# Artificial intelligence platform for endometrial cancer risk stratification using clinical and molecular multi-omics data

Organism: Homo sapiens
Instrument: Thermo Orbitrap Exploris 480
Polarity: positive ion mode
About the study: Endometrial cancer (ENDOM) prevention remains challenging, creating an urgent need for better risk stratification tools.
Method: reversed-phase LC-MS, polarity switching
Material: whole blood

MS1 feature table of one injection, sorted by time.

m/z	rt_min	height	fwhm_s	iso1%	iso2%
685.435	8.96	2.8e6	9	64	-
503.409	8.96	2.6e6	3	33	-
494.360	8.96	2.5e6	3	-	-
495.265	8.96	2.5e6	5	-	-
774.593	8.96	1.8e6	4	-	-
493.389	8.96	1.8e6	12	-	-
617.179	8.96	1.8e6	12	-	-
517.388	8.96	1.6e6	5	-	-
499.378	8.96	1.3e6	3	-	-
73.829	8.96	1.1e6	7	-	-
597.303	8.96	1.1e6	3	-	-
477.393	8.96	1.0e6	5	-	-
80.168	8.96	9.3e5	9	-	-
680.478	8.96	9.2e5	5	-	-
277.285	8.96	9.2e5	9	-	-
357.278	8.96	8.6e5	11	-	-
779.554	8.96	8.2e5	7	-	-
701.409	8.96	7.0e5	8	-	-
264.273	8.96	7.0e5	12	-	-
417.336	8.96	6.7e5	15	-	-
84.953	8.96	5.0e5	8	-	-
80.279	8.96	4.3e5	5	-	-
479.394	8.97	3.6e6	3	-	-
371.101	8.97	3.3e6	3	-	-
355.070	8.97	2.4e6	4	-	-
792.590	8.97	1.7e6	14	-	-
610.184	8.97	1.2e6	11	-	-
1069.716	8.99	2.2e6	5	104	-
730.567	8.99	1.8e6	4	-	-
525.416	8.99	1.5e6	5	-	-
876.688	8.99	1.2e6	3	-	-
103.087	8.99	1.2e6	8	-	-
368.425	8.99	7.4e5	9	-	-
116.639	9.00	2.5e6	3	-	-
627.470	9.00	1.9e6	3	-	-
131.094	9.00	1.7e6	5	-	-
1020.707	9.00	1.6e6	7	-	-
131.091	9.00	1.1e6	6	-	-
435.368	9.01	4.7e6	3	30	-
487.279	9.01	2.6e6	8	-	-
258.110	9.01	1.2e6	5	-	-
582.423	9.03	6.0e6	7	32	-
686.540	9.03	2.6e6	3	47	-
457.349	9.03	2.6e6	3	-	-
875.684	9.03	2.3e6	4	-	-
1139.539	9.03	1.1e6	13	68	-
256.264	9.05	3.9e6	3	-	-
93.037	9.05	2.5e6	133	-	-
413.324	9.06	3.3e6	3	31	-
685.435	9.06	2.0e6	5	46	-
778.552	9.06	1.2e6	5	-	-
752.565	9.06	9.1e5	3	-	-
701.409	9.06	7.3e5	5	-	-
611.185	9.06	6.4e5	4	-	-
408.368	9.07	5.1e6	3	18	-
299.139	9.07	4.7e6	3	25	-
750.558	9.07	4.3e6	6	-	-
102.124	9.07	3.2e6	8	-	-
642.516	9.07	2.3e6	3	37	-
459.250	9.07	2.1e6	4	-	-
458.384	9.07	2.0e6	3	-	-
585.269	9.07	1.9e6	3	-	-
764.535	9.07	1.5e6	4	72	-
510.355	9.07	9.6e5	9	-	-
417.336	9.07	4.9e5	3	-	-
341.305	9.08	5.2e6	4	21	-
449.362	9.08	2.5e6	9	-	-
464.313	9.08	2.1e6	3	-	-
524.413	9.08	1.1e6	6	-	-
221.154	9.08	7.3e5	11	-	-
80.168	9.08	5.8e5	4	-	-
135.084	9.09	3.7e6	33	-	-
724.527	9.09	3.6e6	10	47	14
504.305	9.09	1.8e6	4	-	-
310.310	9.09	8.4e5	3	-	-
441.239	9.09	6.3e5	3	-	-
118.086	9.09	5.2e5	18	-	-
282.279	9.10	5.9e6	3	22	-
598.488	9.10	2.2e6	4	-	-
576.402	9.10	1.5e6	5	49	-
605.308	9.10	1.3e6	3	-	-
508.339	9.10	1.0e6	3	-	-
427.357	9.10	9.4e5	6	-	-
570.457	9.10	5.9e5	3	-	-
347.315	9.11	4.5e6	3	23	-
473.362	9.11	1.9e6	7	-	-
363.289	9.11	1.1e6	7	-	-
200.164	9.11	8.4e5	54	-	-
450.365	9.11	7.3e5	9	-	-
455.352	9.11	7.2e5	7	-	-
584.473	9.11	6.6e5	5	-	-
369.297	9.12	1.6e6	5	-	-
364.342	9.12	1.0e6	3	-	-
413.341	9.12	7.7e5	9	-	-
210.185	9.12	6.9e5	7	-	-
226.180	9.14	3.4e6	3	-	-
81.070	9.14	2.9e6	5	-	-
271.227	9.14	2.8e6	4	-	-
270.243	9.14	2.1e6	3	-	-
173.132	9.14	1.5e6	3	-	-
209.154	9.14	1.4e6	5	-	-
191.143	9.14	1.2e6	7	-	-
165.164	9.14	8.6e5	3	-	-
119.085	9.14	8.1e5	9	-	-
208.170	9.14	7.3e5	3	-	-
135.117	9.14	4.5e5	8	-	-
95.086	9.15	5.2e6	4	-	-
229.180	9.15	4.1e6	4	-	-
337.273	9.15	3.1e6	5	17	-
417.240	9.15	2.9e6	4	-	-
109.101	9.15	2.8e6	4	-	-
585.270	9.15	2.3e6	3	-	-
250.178	9.15	2.2e6	3	-	-
114.128	9.15	1.9e6	31	-	-
467.372	9.15	1.9e6	11	-	-
117.139	9.15	1.7e6	46	-	-
408.308	9.15	1.6e6	5	-	-
295.227	9.15	1.6e6	5	-	-
554.462	9.15	1.4e6	4	39	-
91.054	9.15	1.2e6	8	-	-
482.359	9.15	1.1e6	3	-	-
266.173	9.15	1.1e6	5	-	-
133.101	9.15	1.1e6	5	-	-
221.222	9.15	1.0e6	5	-	-
424.282	9.15	1.0e6	4	-	-
293.248	9.15	8.4e5	6	-	-
105.070	9.15	8.3e5	7	-	-
79.054	9.15	6.2e5	8	-	-
147.117	9.15	5.5e5	7	-	-
407.315	9.15	5.2e5	9	-	-
391.284	9.15	5.1e5	7	-	-
302.269	9.15	5.0e5	9	-	-
806.566	9.16	4.8e6	3	50	-
299.139	9.16	4.6e6	3	-	-
84.286	9.16	4.5e6	9	-	-
792.589	9.16	4.2e6	5	64	-
325.211	9.16	3.1e6	4	-	-
517.388	9.16	2.9e6	5	42	-
816.622	9.16	2.8e6	3	44	-
535.398	9.16	2.7e6	7	-	-
463.339	9.16	2.7e6	3	-	-
518.321	9.16	2.5e6	3	-	-
403.357	9.16	2.5e6	7	31	-
263.237	9.16	2.4e6	5	26	-
84.397	9.16	2.2e6	9	-	-
493.388	9.16	2.2e6	4	33	-
520.407	9.16	2.1e6	9	-	-
447.347	9.16	2.0e6	5	34	-
489.356	9.16	1.9e6	3	-	-
491.373	9.16	1.9e6	7	-	-
487.339	9.16	1.7e6	3	-	-
465.357	9.16	1.7e6	4	-	-
559.396	9.16	1.6e6	3	-	-
815.563	9.16	1.6e6	5	-	-
431.352	9.16	1.5e6	5	44	-
288.290	9.16	1.5e6	5	-	-
443.305	9.16	1.4e6	3	-	-
543.402	9.16	1.4e6	5	-	-
459.384	9.16	1.4e6	5	-	-
389.341	9.16	1.3e6	5	-	-
788.554	9.16	1.3e6	3	-	-
281.248	9.16	1.3e6	7	-	-
832.580	9.16	1.3e6	2	-	-
818.605	9.16	1.3e6	7	42	-
584.261	9.16	1.2e6	3	-	-
499.378	9.16	1.1e6	7	-	-
457.232	9.16	1.0e6	4	-	-
429.336	9.16	1.0e6	7	-	-
87.288	9.16	1.0e6	15	-	-
747.608	9.16	1.0e6	3	-	-
521.342	9.16	1.0e6	5	-	-
583.254	9.16	1.0e6	3	-	-
533.382	9.16	9.4e5	5	-	-
299.258	9.16	8.3e5	5	-	-
481.350	9.16	8.1e5	3	-	-
85.175	9.16	8.0e5	5	-	-
474.365	9.16	7.9e5	5	-	-
632.171	9.16	7.8e5	8	-	-
513.355	9.16	7.5e5	3	-	-
98.984	9.16	7.5e5	10	-	-
587.429	9.16	7.3e5	8	-	-
538.415	9.16	6.9e5	16	-	-
275.269	9.16	6.8e5	4	-	-
480.344	9.16	6.6e5	4	-	-
395.352	9.16	6.4e5	5	-	-
107.086	9.16	5.8e5	15	-	-
345.279	9.16	5.0e5	16	-	-
701.559	9.16	4.9e5	15	-	-
302.020	9.16	4.8e5	7	-	-
419.315	9.16	4.5e5	8	-	-
84.509	9.16	4.5e5	7	-	-
501.393	9.17	5.1e6	11	36	-
573.451	9.17	4.9e6	5	42	-
808.584	9.17	3.7e6	10	38	-
591.461	9.17	3.6e6	3	33	-
475.378	9.17	2.9e6	8	35	-
499.411	9.17	2.3e6	3	-	-
87.177	9.17	1.9e6	22	-	-
487.279	9.17	1.8e6	3	-	-
613.443	9.17	1.7e6	3	-	-
